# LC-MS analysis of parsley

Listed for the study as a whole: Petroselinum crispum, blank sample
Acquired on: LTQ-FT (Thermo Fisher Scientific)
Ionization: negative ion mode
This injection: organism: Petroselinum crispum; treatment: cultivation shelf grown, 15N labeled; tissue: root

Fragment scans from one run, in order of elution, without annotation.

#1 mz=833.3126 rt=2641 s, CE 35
msms = [(411.4830, 124), (607.3065, 170), (608.2565, 148), (643.4668, 86), (671.5062, 102), (710.2966, 91), (724.7100, 98), (761.2700, 56), (783.3031, 60), (787.1674, 999), (788.0945, 591), (788.9534, 185), (789.6625, 185), (790.7057, 115), (811.9905, 98), (813.1442, 51), (814.5886, 53), (816.3492, 51)]

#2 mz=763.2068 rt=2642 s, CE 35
msms = [(267.0815, 32), (285.1548, 103), (311.2442, 54), (313.1308, 34), (381.2073, 27), (399.2319, 788), (417.2880, 63), (451.3158, 151), (554.3330, 118), (563.4310, 65), (566.1148, 201), (567.2839, 999), (581.5399, 44), (621.2903, 109), (715.2906, 100), (719.4755, 30), (727.3644, 51), (745.2986, 754)]

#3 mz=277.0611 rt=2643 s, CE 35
msms = [(205.0553, 999), (233.1725, 96)]

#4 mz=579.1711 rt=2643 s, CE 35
msms = [(285.1251, 999), (383.2764, 301), (387.0717, 46), (397.0961, 31), (399.3029, 48), (417.3806, 76), (429.2186, 32), (447.3408, 55), (463.3014, 116), (489.2462, 29), (491.2465, 55), (507.2946, 196), (517.1755, 32), (535.1603, 131), (543.4212, 20), (561.2703, 44)]

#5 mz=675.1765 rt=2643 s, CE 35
msms = [(332.9643, 82), (340.9874, 74), (345.2046, 108), (383.1628, 999), (445.4022, 119), (489.7307, 85), (543.0937, 74), (546.4721, 58), (553.4561, 88), (565.2385, 66), (571.2715, 60), (586.5114, 247), (587.2339, 86), (615.3168, 62), (629.2448, 59), (630.6003, 88), (631.2892, 576), (657.3781, 112)]

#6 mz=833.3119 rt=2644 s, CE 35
msms = [(434.1734, 84), (474.0575, 74), (607.2203, 130), (628.4196, 89), (650.0645, 98), (652.4965, 133), (653.4411, 77), (672.3100, 78), (683.3767, 95), (695.3343, 87), (753.3997, 74), (787.2806, 436), (788.1843, 999), (789.4634, 190), (790.1331, 156), (803.1776, 82), (815.3511, 86), (816.2594, 316)]

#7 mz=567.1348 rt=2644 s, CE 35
msms = [(399.2037, 536), (400.1813, 999), (401.1884, 253), (417.2390, 330), (418.1992, 731), (419.2504, 185), (432.2502, 23), (465.3485, 222), (524.3027, 36), (536.2044, 197), (537.2740, 62)]

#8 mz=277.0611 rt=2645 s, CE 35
msms = [(205.0592, 999), (233.1480, 100)]

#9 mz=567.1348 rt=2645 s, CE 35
msms = [(167.0394, 26), (399.2444, 554), (400.2097, 999), (401.1839, 336), (417.2433, 292), (418.1878, 707), (419.2253, 287), (431.1788, 25), (432.1893, 34), (465.3187, 323), (524.3489, 36), (536.1947, 213), (537.2320, 80)]

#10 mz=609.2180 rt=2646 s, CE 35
msms = [(309.0394, 33), (374.9818, 27), (401.3272, 71), (413.0632, 36), (417.3344, 88), (427.4434, 48), (433.4935, 29), (445.3301, 177), (465.1797, 59), (493.1356, 177), (519.1583, 26), (521.2753, 62), (529.1500, 27), (537.1625, 999), (563.4429, 33), (565.1039, 338), (591.3205, 118), (594.4997, 30)]

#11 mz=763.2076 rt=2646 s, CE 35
msms = [(285.0916, 93), (399.2804, 630), (417.2351, 71), (451.2257, 51), (545.5021, 32), (553.2391, 27), (554.2784, 70), (563.3049, 28), (566.2186, 176), (567.2330, 999), (581.1473, 46), (621.2672, 55), (639.3026, 45), (715.2062, 43), (717.1115, 29), (719.4713, 41), (727.4430, 65), (745.1890, 578)]

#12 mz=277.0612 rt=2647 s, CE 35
msms = [(205.0638, 999), (233.1385, 98)]

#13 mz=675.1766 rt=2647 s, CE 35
msms = [(199.0496, 74), (311.1800, 71), (343.2282, 165), (345.3088, 192), (363.2828, 105), (383.1902, 999), (493.3712, 53), (499.3921, 49), (507.2194, 101), (544.6096, 47), (586.7087, 158), (589.3498, 49), (614.0158, 57), (615.3466, 56), (629.2842, 39), (630.6856, 173), (631.3886, 441), (657.0686, 81)]

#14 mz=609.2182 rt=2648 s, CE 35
msms = [(195.0512, 33), (315.2590, 35), (330.9510, 45), (401.2550, 53), (413.2263, 56), (427.0971, 31), (445.2403, 225), (448.3221, 35), (465.2194, 113), (475.1333, 35), (489.1404, 32), (493.2953, 250), (521.1153, 65), (535.7789, 34), (537.2172, 999), (565.2377, 411), (575.3138, 36), (591.2568, 138)]

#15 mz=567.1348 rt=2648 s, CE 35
msms = [(399.2217, 516), (400.2087, 999), (401.1936, 273), (417.1887, 268), (418.2036, 642), (419.1650, 221), (432.2540, 31), (465.3403, 223), (524.3720, 30), (536.2271, 177), (537.2969, 61)]

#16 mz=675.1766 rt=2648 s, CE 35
msms = [(199.0681, 87), (291.2177, 73), (299.3136, 69), (343.2101, 182), (344.1247, 110), (345.3021, 204), (363.2791, 89), (383.2629, 574), (384.1562, 999), (487.2020, 266), (508.1878, 192), (511.4052, 83), (558.2867, 63), (588.1136, 178), (630.1275, 159), (632.1912, 654), (657.1872, 83), (658.2650, 208)]

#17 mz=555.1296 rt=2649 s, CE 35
msms = [(205.1455, 312), (212.9451, 53), (277.1302, 999), (340.8668, 82), (349.1790, 56), (417.2318, 156), (433.1198, 62), (475.1479, 75), (477.5275, 66), (491.7095, 91), (493.2052, 98), (495.4161, 262), (507.2899, 236), (509.2949, 106), (511.2312, 516), (513.3330, 62), (536.8774, 184), (537.4812, 157)]

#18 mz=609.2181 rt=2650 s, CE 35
msms = [(195.0777, 103), (223.1445, 68), (315.2439, 48), (401.3010, 82), (413.1498, 133), (417.3488, 50), (427.2691, 139), (431.3289, 46), (433.1486, 64), (445.1423, 181), (465.0978, 117), (471.2382, 128), (493.2673, 259), (529.2864, 52), (537.0877, 999), (565.2608, 392), (575.2541, 77), (590.9932, 263)]

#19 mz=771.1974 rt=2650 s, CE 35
msms = [(374.9224, 289), (431.2230, 306), (493.3269, 282), (517.2266, 150), (563.2469, 887), (572.2852, 130), (641.5117, 188), (654.7515, 212), (722.5564, 373), (725.2402, 226), (726.2767, 573), (727.4299, 999), (728.3625, 170), (734.2819, 336), (739.5319, 430), (740.8362, 135), (752.6657, 719), (753.5959, 340)]

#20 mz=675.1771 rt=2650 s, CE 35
msms = [(199.1488, 63), (311.1203, 89), (343.1803, 96), (346.0785, 67), (383.1343, 516), (384.2118, 999), (430.2300, 64), (507.1028, 77), (508.1004, 199), (572.1385, 66), (587.8690, 177), (588.5931, 74), (614.4143, 112), (630.5833, 87), (631.9664, 254), (632.6245, 335), (657.2169, 89), (658.3906, 187)]

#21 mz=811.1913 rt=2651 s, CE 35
msms = [(767.3019, 999)]

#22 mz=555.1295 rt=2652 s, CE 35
msms = [(195.0900, 355), (205.1604, 999), (217.0710, 186), (275.1605, 264), (276.1460, 122), (277.2095, 840), (309.0588, 207), (345.1605, 270), (351.3387, 133), (373.4004, 196), (392.1842, 151), (400.3026, 274), (415.1959, 685), (495.3462, 734), (509.3067, 339), (511.1809, 137), (513.3758, 223), (537.2710, 892)]

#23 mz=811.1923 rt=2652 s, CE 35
msms = [(767.3615, 999)]

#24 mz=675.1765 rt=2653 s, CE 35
msms = [(311.1336, 450), (312.2488, 272), (343.2833, 311), (345.1715, 415), (346.3062, 180), (383.1839, 789), (384.2749, 999), (407.2662, 109), (450.0093, 184), (507.5494, 275), (508.3776, 135), (560.6464, 111), (587.5189, 136), (588.1192, 358), (630.1901, 122), (631.3017, 279), (632.3433, 618), (657.5008, 424)]

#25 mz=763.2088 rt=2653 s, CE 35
msms = [(285.0503, 60), (331.2256, 39), (399.1646, 594), (413.2610, 28), (417.2888, 98), (553.2187, 30), (554.0964, 70), (555.2753, 53), (566.1652, 139), (567.2853, 999), (581.2402, 38), (601.4081, 42), (621.2825, 84), (715.2004, 99), (719.0703, 31), (725.3777, 84), (727.0911, 70), (745.3247, 609)]

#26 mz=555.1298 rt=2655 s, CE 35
msms = [(205.2141, 335), (275.2123, 195), (277.1763, 370), (327.1964, 188), (333.3793, 648), (340.4181, 138), (343.4163, 175), (349.3203, 257), (351.2411, 281), (493.3256, 256), (495.3878, 269), (507.2364, 243), (510.7526, 268), (511.3929, 999), (512.3240, 181), (525.5953, 154), (536.6985, 323), (537.5412, 372)]

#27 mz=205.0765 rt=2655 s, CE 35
msms = [(117.0488, 333), (142.9695, 134), (161.0214, 999), (186.9986, 241)]

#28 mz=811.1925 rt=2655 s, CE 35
msms = [(767.2471, 999)]

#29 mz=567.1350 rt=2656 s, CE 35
msms = [(267.1722, 24), (362.3099, 29), (371.2847, 22), (399.1803, 999), (417.1730, 712), (431.2106, 20), (523.1997, 26), (535.2593, 137)]

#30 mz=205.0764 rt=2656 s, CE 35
msms = [(116.9755, 346), (143.0755, 141), (161.1102, 999), (174.0381, 23), (187.0517, 254)]
